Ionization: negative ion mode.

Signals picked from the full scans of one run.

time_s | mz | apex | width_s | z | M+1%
364 | 518.077 | 3.9e1 | 7 | - | -
364 | 336.032 | 1.9e1 | 4 | - | -
365 | 532.020 | 4.7e1 | 6 | - | -
365 | 691.952 | 2.6e1 | 3 | - | -
365 | 529.014 | 6.8e1 | 9 | - | -
365 | 548.041 | 2.8e1 | 3 | - | -
365 | 1282.422 | 2.4e1 | 6 | - | -
365 | 586.027 | 2.1e1 | 3 | - | -
365 | 432.105 | 1.3e1 | 3 | - | -
366 | 341.097 | 5.0e1 | 4 | - | -
366 | 137.009 | 4.0e1 | 10 | - | -
366 | 642.993 | 1.8e1 | 3 | - | -
366 | 476.306 | 1.4e1 | 3 | - | -
366 | 757.260 | 1.0e1 | 4 | - | -
367 | 805.303 | 5.5e1 | 8 | - | -
367 | 225.110 | 3.6e1 | 8 | - | -
367 | 448.065 | 2.3e1 | 7 | - | -
367 | 645.251 | 2.0e1 | 4 | - | -
367 | 100.930 | 9.4e0 | 6 | - | -
367 | 429.168 | 4.7e1 | 4 | - | -
367 | 591.005 | 2.9e1 | 7 | - | -
367 | 593.178 | 1.6e1 | 2 | - | -
368 | 855.257 | 1.1e1 | 4 | - | -
368 | 171.101 | 1.0e1 | 5 | - | -
368 | 730.034 | 9.1e0 | 5 | - | -
368 | 837.314 | 2.4e1 | 4 | - | -
369 | 522.335 | 2.1e1 | 7 | - | -
369 | 825.278 | 1.6e1 | 4 | - | -
369 | 767.351 | 1.0e1 | 5 | - | -
370 | 427.096 | 1.0e1 | 3 | - | -
370 | 561.315 | 4.2e1 | 14 | - | -
370 | 790.251 | 3.7e1 | 3 | - | -
370 | 642.107 | 1.4e1 | 6 | - | -
370 | 555.275 | 1.2e1 | 7 | - | -
371 | 888.154 | 1.6e1 | 5 | - | -
371 | 206.970 | 1.2e1 | 10 | - | -
371 | 491.148 | 2.1e1 | 5 | - | -
371 | 134.982 | 9.1e0 | 6 | - | -
371 | 162.837 | 8.1e0 | 6 | - | -
372 | 835.291 | 2.6e1 | 4 | - | -
372 | 836.326 | 2.4e1 | 4 | - | -
372 | 854.313 | 2.4e1 | 3 | - | -
372 | 491.158 | 2.1e1 | 6 | - | -
372 | 389.123 | 2.0e1 | 4 | - | -
373 | 565.338 | 2.3e1 | 8 | - | -
373 | 661.243 | 1.9e1 | 5 | - | -
373 | 819.273 | 1.9e1 | 9 | - | -
373 | 789.245 | 5.6e1 | 6 | - | -
373 | 836.318 | 2.0e1 | 4 | - | -
373 | 533.288 | 1.8e1 | 8 | - | -
373 | 531.264 | 8.6e0 | 6 | - | -
374 | 127.869 | 1.1e1 | 3 | - | -
374 | 959.282 | 2.1e1 | 3 | - | -
374 | 839.292 | 1.3e1 | 5 | - | -
375 | 523.337 | 3.5e1 | 7 | - | -
375 | 793.291 | 2.0e1 | 6 | - | -
375 | 372.043 | 1.7e1 | 5 | - | -
376 | 572.224 | 2.5e1 | 9 | - | -
376 | 183.011 | 1.7e1 | 15 | - | -
376 | 103.918 | 1.4e1 | 7 | - | -
376 | 760.281 | 7.1e0 | 4 | - | -
376 | 493.101 | 3.3e1 | 3 | - | -
377 | 573.236 | 2.7e1 | 6 | - | -
377 | 939.326 | 9.1e0 | 4 | - | -
377 | 708.087 | 7.1e0 | 6 | - | -
377 | 349.077 | 6.1e0 | 5 | - | -
377 | 372.036 | 1.0e1 | 4 | - | -
377 | 470.186 | 9.1e0 | 4 | - | -
377 | 604.335 | 8.8e0 | 6 | - | -
378 | 819.305 | 2.2e1 | 6 | - | -
378 | 690.086 | 1.7e1 | 7 | - | -
378 | 134.889 | 1.1e1 | 4 | - | -
379 | 102.949 | 2.2e1 | 10 | - | -
379 | 819.286 | 2.0e1 | 8 | - | -
379 | 803.295 | 6.7e1 | 5 | - | -
379 | 615.262 | 2.9e1 | 3 | - | -
379 | 1083.364 | 2.4e1 | 7 | - | -
379 | 631.256 | 1.5e1 | 3 | - | -
379 | 838.275 | 1.0e1 | 4 | - | -
380 | 643.112 | 1.5e1 | 4 | - | -
380 | 677.274 | 9.1e0 | 3 | - | -
380 | 478.096 | 2.5e1 | 6 | - | -
380 | 100.932 | 1.7e1 | 7 | - | -
380 | 739.216 | 1.6e1 | 5 | - | -
381 | 659.261 | 3.3e1 | 8 | - | -
381 | 477.103 | 2.7e1 | 8 | - | -
381 | 833.301 | 1.4e1 | 4 | - | -
381 | 787.240 | 7.6e0 | 5 | - | -
381 | 469.164 | 3.9e1 | 3 | - | -
381 | 630.057 | 1.6e1 | 5 | - | -
381 | 644.088 | 1.4e1 | 4 | - | -
381 | 657.090 | 1.3e1 | 5 | - | -
381 | 143.034 | 1.1e1 | 5 | - | -
381 | 113.020 | 9.4e0 | 6 | - | -
381 | 642.290 | 9.1e0 | 5 | - | -
382 | 439.034 | 3.0e1 | 9 | - | -
382 | 135.115 | 2.6e1 | 8 | - | -
382 | 607.373 | 2.0e1 | 9 | - | -
382 | 263.074 | 1.2e1 | 4 | - | -
382 | 803.303 | 5.2e1 | 5 | - | -
382 | 438.024 | 3.9e1 | 7 | - | -
382 | 677.118 | 3.1e1 | 6 | - | -
382 | 629.251 | 1.6e1 | 4 | - | -
382 | 744.213 | 8.1e0 | 9 | - | -
383 | 563.330 | 3.1e1 | 12 | - | -
383 | 135.119 | 1.8e1 | 7 | - | -
383 | 690.065 | 1.8e1 | 3 | - | -
383 | 179.105 | 6.7e1 | 8 | - | -
383 | 577.307 | 1.3e1 | 4 | - | -
383 | 146.931 | 1.1e1 | 5 | - | -
383 | 206.966 | 8.1e0 | 5 | - | -
384 | 478.083 | 1.7e1 | 3 | - | -
384 | 601.274 | 1.1e1 | 4 | - | -
384 | 103.923 | 8.6e0 | 8 | - | -
384 | 561.314 | 4.8e1 | 4 | - | -
384 | 134.980 | 8.1e0 | 3 | - | -
385 | 438.017 | 3.6e1 | 6 | - | -
385 | 612.093 | 2.3e1 | 4 | - | -
385 | 102.945 | 1.8e1 | 12 | - | -
385 | 819.266 | 1.3e1 | 3 | - | -
385 | 805.323 | 2.3e1 | 6 | - | -
385 | 185.032 | 1.9e1 | 6 | - | -
385 | 117.927 | 1.5e1 | 15 | - | -
385 | 678.111 | 1.3e1 | 6 | - | -
385 | 731.048 | 1.0e1 | 3 | - | -
385 | 564.329 | 7.7e0 | 4 | - | -
385 | 145.928 | 6.8e0 | 4 | - | -
386 | 470.183 | 9.1e0 | 5 | - | -
386 | 859.253 | 8.1e0 | 3 | - | -
386 | 691.264 | 2.0e1 | 3 | - | -
386 | 133.015 | 1.2e1 | 4 | - | -
386 | 643.131 | 1.1e1 | 4 | - | -
386 | 125.870 | 1.0e1 | 5 | - | -
387 | 605.343 | 6.0e1 | 12 | 1 | 27
387 | 115.920 | 2.8e1 | 31 | - | -
387 | 125.926 | 6.1e0 | 4 | - | -
388 | 563.337 | 2.8e1 | 16 | - | -
388 | 133.010 | 1.7e1 | 3 | - | -
388 | 183.015 | 1.3e1 | 8 | - | -
388 | 604.326 | 1.3e1 | 5 | - | -
388 | 100.929 | 1.3e1 | 8 | - | -
388 | 503.310 | 1.2e1 | 4 | - | -
388 | 501.300 | 1.4e1 | 4 | - | -
388 | 692.284 | 1.0e1 | 5 | - | -
389 | 623.186 | 5.3e1 | 5 | 1 | 40
389 | 851.345 | 2.5e1 | 4 | - | -
389 | 561.332 | 3.4e1 | 3 | - | -
389 | 677.129 | 2.7e1 | 5 | - | -
389 | 793.257 | 1.1e1 | 3 | - | -
390 | 146.935 | 1.5e1 | 8 | - | -
390 | 562.320 | 1.2e1 | 5 | - | -
390 | 624.206 | 1.8e1 | 6 | - | -
390 | 661.257 | 1.4e1 | 4 | - | -
391 | 645.295 | 1.7e1 | 3 | - | -
391 | 835.313 | 1.5e1 | 5 | - | -
391 | 707.375 | 1.2e1 | 6 | - | -
391 | 789.250 | 5.0e1 | 10 | - | -
392 | 753.374 | 1.2e1 | 6 | - | -
392 | 162.982 | 8.1e0 | 6 | - | -
392 | 102.944 | 1.5e1 | 4 | - | -
392 | 521.144 | 9.1e0 | 4 | - | -
393 | 561.315 | 3.5e1 | 10 | - | -
393 | 100.933 | 1.8e1 | 5 | - | -
393 | 837.332 | 1.7e1 | 7 | - | -
393 | 819.290 | 1.2e1 | 3 | - | -
393 | 471.182 | 4.6e1 | 9 | - | -
393 | 852.328 | 1.1e1 | 4 | - | -
394 | 114.936 | 1.0e1 | 3 | - | -
394 | 603.320 | 5.1e1 | 6 | - | -
395 | 779.299 | 1.1e1 | 4 | - | -
395 | 633.253 | 7.5e0 | 5 | - | -
395 | 543.296 | 2.1e1 | 4 | - | -
395 | 206.966 | 1.1e1 | 7 | - | -
395 | 174.877 | 8.6e0 | 5 | - | -
396 | 134.891 | 1.3e1 | 3 | - | -
396 | 372.037 | 8.1e0 | 4 | - | -
396 | 605.349 | 3.9e1 | 3 | - | -
396 | 492.091 | 3.4e1 | 6 | - | -
396 | 102.946 | 2.3e1 | 14 | - | -
396 | 819.288 | 2.0e1 | 4 | - | -
396 | 179.106 | 1.8e1 | 7 | - | -
396 | 791.260 | 1.6e1 | 5 | - | -
396 | 529.242 | 1.2e1 | 4 | - | -
396 | 565.341 | 9.1e0 | 4 | - | -
396 | 438.012 | 8.1e0 | 5 | - | -
397 | 183.010 | 2.3e1 | 7 | - | -
397 | 145.930 | 1.0e1 | 8 | - | -
397 | 223.093 | 9.2e0 | 3 | - | -
397 | 675.232 | 9.1e0 | 5 | - | -
397 | 576.282 | 7.1e0 | 3 | - | -
398 | 561.324 | 3.3e1 | 6 | - | -
398 | 606.341 | 1.5e1 | 4 | - | -
398 | 617.243 | 1.3e1 | 4 | - | -
398 | 709.379 | 1.2e1 | 5 | - | -
398 | 715.244 | 6.5e0 | 4 | - | -
399 | 606.329 | 1.8e1 | 3 | - | -
399 | 587.332 | 1.4e1 | 4 | - | -
399 | 162.979 | 9.1e0 | 8 | - | -
399 | 170.831 | 7.3e0 | 6 | - | -
399 | 795.402 | 7.1e0 | 5 | - | -
399 | 134.987 | 8.1e0 | 5 | - | -
400 | 562.320 | 1.6e1 | 5 | - | -
400 | 608.158 | 7.1e0 | 5 | - | -
400 | 645.258 | 3.3e1 | 4 | - | -
400 | 623.200 | 1.8e1 | 6 | - | -
400 | 114.941 | 8.1e0 | 5 | - | -
400 | 557.275 | 7.2e0 | 6 | - | -
401 | 603.328 | 6.7e1 | 15 | - | -
401 | 891.272 | 6.1e0 | 4 | - | -
401 | 545.330 | 1.6e1 | 3 | - | -
401 | 925.380 | 1.5e1 | 6 | - | -
401 | 616.232 | 9.1e0 | 4 | - | -
402 | 225.109 | 1.1e1 | 4 | - | -
402 | 839.377 | 1.4e1 | 6 | - | -
402 | 793.371 | 9.1e0 | 4 | - | -
402 | 663.255 | 8.9e0 | 5 | - | -
403 | 228.153 | 2.0e1 | 4 | - | -
403 | 179.101 | 1.7e1 | 5 | - | -
403 | 507.101 | 1.6e1 | 3 | - | -
403 | 448.068 | 1.3e1 | 4 | - | -
403 | 659.240 | 9.9e0 | 4 | - | -
403 | 651.354 | 9.1e0 | 5 | - | -
403 | 820.328 | 8.1e0 | 7 | - | -
403 | 477.093 | 1.2e1 | 7 | - | -
403 | 134.985 | 1.1e1 | 16 | - | -
403 | 217.856 | 6.1e0 | 6 | - | -
404 | 492.103 | 3.6e1 | 2 | - | -
404 | 645.245 | 2.6e1 | 5 | - | -
405 | 587.324 | 1.6e1 | 4 | - | -
405 | 544.309 | 1.0e1 | 5 | - | -
405 | 145.926 | 1.0e1 | 3 | - | -
405 | 115.916 | 3.1e1 | 3 | - | -
405 | 602.257 | 9.2e0 | 3 | - | -
406 | 535.065 | 3.0e1 | 8 | - | -
406 | 605.346 | 3.3e1 | 3 | - | -
407 | 506.116 | 5.1e1 | 6 | - | -
407 | 100.929 | 1.8e1 | 8 | - | -
407 | 173.876 | 1.7e1 | 4 | - | -
408 | 677.130 | 2.0e1 | 7 | - | -
408 | 117.928 | 1.9e1 | 10 | - | -
409 | 709.368 | 1.2e1 | 6 | - | -
409 | 137.008 | 4.8e1 | 51 | - | -
409 | 605.335 | 3.0e1 | 5 | - | -
410 | 507.351 | 1.0e1 | 4 | - | -
410 | 752.380 | 9.1e0 | 6 | - | -
410 | 127.870 | 1.2e1 | 10 | - | -
411 | 479.240 | 3.8e1 | 7 | - | -
411 | 561.329 | 1.6e1 | 5 | - | -
411 | 178.978 | 1.2e1 | 7 | - | -
411 | 507.344 | 1.0e1 | 6 | - | -
412 | 492.100 | 2.2e1 | 5 | - | -
412 | 102.950 | 2.2e1 | 7 | - | -
413 | 749.381 | 2.1e1 | 7 | - | -
413 | 677.115 | 1.7e1 | 5 | - | -
413 | 495.242 | 1.3e1 | 8 | - | -
413 | 837.316 | 1.1e1 | 5 | - | -
414 | 605.343 | 2.3e1 | 7 | - | -
414 | 793.405 | 1.1e1 | 6 | - | -
414 | 564.315 | 7.3e0 | 5 | - | -
414 | 545.328 | 2.0e1 | 4 | - | -
414 | 505.357 | 8.4e0 | 4 | - | -
415 | 563.329 | 2.3e1 | 3 | - | -
415 | 143.105 | 1.2e1 | 8 | - | -
415 | 114.932 | 9.1e0 | 5 | - | -
416 | 117.926 | 1.6e1 | 6 | - | -
416 | 561.310 | 1.6e1 | 7 | - | -
417 | 143.110 | 9.1e0 | 6 | - | -
417 | 679.092 | 7.3e0 | 4 | - | -
418 | 102.947 | 2.5e1 | 4 | - | -
418 | 563.337 | 1.7e1 | 4 | - | -
418 | 600.284 | 1.4e1 | 5 | - | -
418 | 751.379 | 1.4e1 | 5 | - | -
418 | 162.982 | 1.3e1 | 6 | - | -
418 | 118.991 | 9.1e0 | 4 | - | -
418 | 794.395 | 6.1e0 | 6 | - | -
419 | 144.918 | 8.1e0 | 5 | - | -
420 | 545.322 | 1.8e1 | 4 | - | -
420 | 103.919 | 1.6e1 | 10 | - | -
420 | 441.215 | 1.0e1 | 3 | - | -
420 | 101.938 | 8.2e0 | 6 | - | -
420 | 178.979 | 7.1e0 | 8 | - | -
420 | 480.250 | 9.1e0 | 5 | - | -
420 | 145.935 | 8.4e0 | 3 | - | -
421 | 117.930 | 1.7e1 | 7 | - | -
421 | 585.319 | 1.1e1 | 7 | - | -
421 | 146.935 | 1.3e1 | 6 | - | -
421 | 168.840 | 1.0e1 | 4 | - | -
421 | 519.291 | 7.1e0 | 5 | - | -
422 | 476.114 | 1.4e1 | 5 | - | -
422 | 137.007 | 4.4e1 | 25 | - | -
422 | 125.872 | 2.1e1 | 33 | - | -
424 | 114.937 | 1.2e1 | 4 | - | -
424 | 476.101 | 9.1e0 | 4 | - | -
424 | 122.895 | 7.0e0 | 3 | - | -
424 | 117.928 | 1.8e1 | 3 | - | -
424 | 545.328 | 1.7e1 | 5 | - | -
424 | 103.917 | 1.4e1 | 4 | - | -
424 | 162.841 | 7.1e0 | 4 | - | -
425 | 677.116 | 1.7e1 | 9 | - | -
425 | 853.411 | 1.5e1 | 2 | - | -
425 | 118.991 | 1.0e1 | 3 | - | -
425 | 170.830 | 8.3e0 | 8 | - | -
425 | 206.972 | 1.9e1 | 3 | - | -
425 | 144.923 | 1.0e1 | 6 | - | -
425 | 372.042 | 7.1e0 | 2 | - | -
426 | 551.322 | 1.0e1 | 10 | - | -
426 | 112.987 | 6.1e0 | 5 | - | -
427 | 102.944 | 1.9e1 | 6 | - | -
427 | 870.445 | 1.6e1 | 7 | - | -
427 | 114.933 | 9.1e0 | 4 | - | -
427 | 125.923 | 8.9e0 | 3 | - | -
427 | 352.837 | 8.1e0 | 4 | - | -
427 | 160.845 | 1.0e1 | 4 | - | -
428 | 687.270 | 6.1e0 | 4 | - | -
429 | 613.266 | 2.0e1 | 4 | - | -
429 | 559.300 | 7.1e0 | 5 | - | -
429 | 117.931 | 1.8e1 | 4 | - | -
429 | 146.937 | 1.7e1 | 4 | - | -
429 | 841.360 | 1.3e1 | 4 | - | -
430 | 681.235 | 9.1e0 | 5 | - | -
430 | 183.011 | 1.5e1 | 8 | - | -
430 | 162.976 | 1.3e1 | 6 | - | -
430 | 127.871 | 1.3e1 | 8 | - | -
431 | 545.330 | 1.2e1 | 7 | - | -
431 | 791.368 | 8.1e0 | 4 | - | -
431 | 215.120 | 7.1e0 | 5 | - | -
431 | 837.311 | 6.1e0 | 4 | - | -
432 | 100.932 | 2.1e1 | 8 | - | -
432 | 492.107 | 1.7e1 | 5 | - | -
432 | 178.982 | 8.1e0 | 3 | - | -
433 | 118.990 | 9.9e0 | 5 | - | -
434 | 206.978 | 2.0e1 | 5 | - | -
434 | 598.252 | 1.6e1 | 3 | - | -
434 | 103.919 | 1.2e1 | 8 | - | -
434 | 134.891 | 1.5e1 | 13 | - | -
434 | 173.869 | 1.2e1 | 7 | - | -
435 | 160.837 | 1.3e1 | 3 | - | -
435 | 505.327 | 1.2e1 | 6 | - | -
435 | 145.926 | 1.2e1 | 8 | - | -
435 | 146.936 | 1.0e1 | 5 | - | -
435 | 507.339 | 8.6e0 | 6 | - | -
436 | 125.872 | 2.2e1 | 4 | - | -
437 | 162.981 | 1.4e1 | 4 | - | -
438 | 134.981 | 1.3e1 | 6 | - | -
438 | 547.341 | 1.3e1 | 8 | - | -
438 | 125.875 | 2.2e1 | 5 | - | -
438 | 100.935 | 1.7e1 | 3 | - | -
438 | 677.123 | 1.4e1 | 5 | - | -
438 | 545.324 | 1.1e1 | 5 | - | -
439 | 685.321 | 8.8e0 | 4 | - | -
439 | 114.931 | 8.1e0 | 6 | - | -
439 | 112.984 | 7.1e0 | 8 | - | -
439 | 679.327 | 6.1e0 | 5 | - | -
439 | 476.092 | 3.1e1 | 5 | - | -
439 | 127.871 | 1.6e1 | 12 | - | -
440 | 291.181 | 1.9e1 | 6 | - | -
440 | 170.829 | 9.0e0 | 8 | - | -
440 | 489.260 | 6.1e0 | 5 | - | -
440 | 605.345 | 2.5e1 | 3 | 1 | 41
441 | 206.973 | 1.2e1 | 5 | - | -
441 | 819.321 | 6.7e0 | 7 | - | -
442 | 503.307 | 1.6e1 | 5 | - | -
442 | 217.854 | 6.1e0 | 5 | - | -
442 | 242.172 | 6.0e1 | 10 | - | -
442 | 102.947 | 2.7e1 | 18 | - | -
442 | 162.835 | 1.4e1 | 6 | - | -
442 | 172.828 | 7.1e0 | 4 | - | -
443 | 115.920 | 3.9e1 | 44 | - | -
443 | 677.122 | 1.3e1 | 6 | - | -
443 | 101.940 | 9.1e0 | 3 | - | -
443 | 477.111 | 1.6e1 | 6 | - | -
443 | 197.802 | 9.4e0 | 4 | - | -
444 | 425.109 | 1.3e1 | 10 | - | -
444 | 606.338 | 1.0e1 | 4 | - | -
444 | 178.978 | 8.1e0 | 10 | - | -
444 | 492.100 | 1.3e1 | 5 | - | -
445 | 477.099 | 1.3e1 | 3 | - | -
445 | 134.896 | 1.1e1 | 4 | - | -
446 | 170.833 | 1.0e1 | 4 | - | -
447 | 707.292 | 2.8e1 | 4 | - | -
447 | 162.983 | 1.5e1 | 6 | - | -
448 | 589.352 | 2.9e1 | 7 | - | -
448 | 172.832 | 1.4e1 | 3 | - | -
448 | 137.009 | 3.2e1 | 4 | - | -
449 | 195.806 | 1.0e1 | 8 | - | -
449 | 708.256 | 9.1e0 | 4 | - | -
449 | 529.339 | 9.1e0 | 4 | - | -
449 | 101.936 | 7.4e0 | 6 | - | -
449 | 476.093 | 2.2e1 | 4 | - | -
449 | 183.013 | 1.6e1 | 18 | - | -
450 | 117.928 | 2.1e1 | 9 | - | -
450 | 735.347 | 1.0e1 | 4 | - | -
450 | 146.931 | 9.1e0 | 5 | - | -
451 | 100.931 | 2.2e1 | 13 | - | -
451 | 146.937 | 1.2e1 | 7 | - | -
451 | 206.969 | 1.6e1 | 5 | - | -
451 | 143.105 | 1.2e1 | 7 | - | -
451 | 642.306 | 7.1e0 | 7 | - | -
451 | 122.900 | 6.1e0 | 4 | - | -
452 | 161.853 | 8.1e0 | 4 | - | -
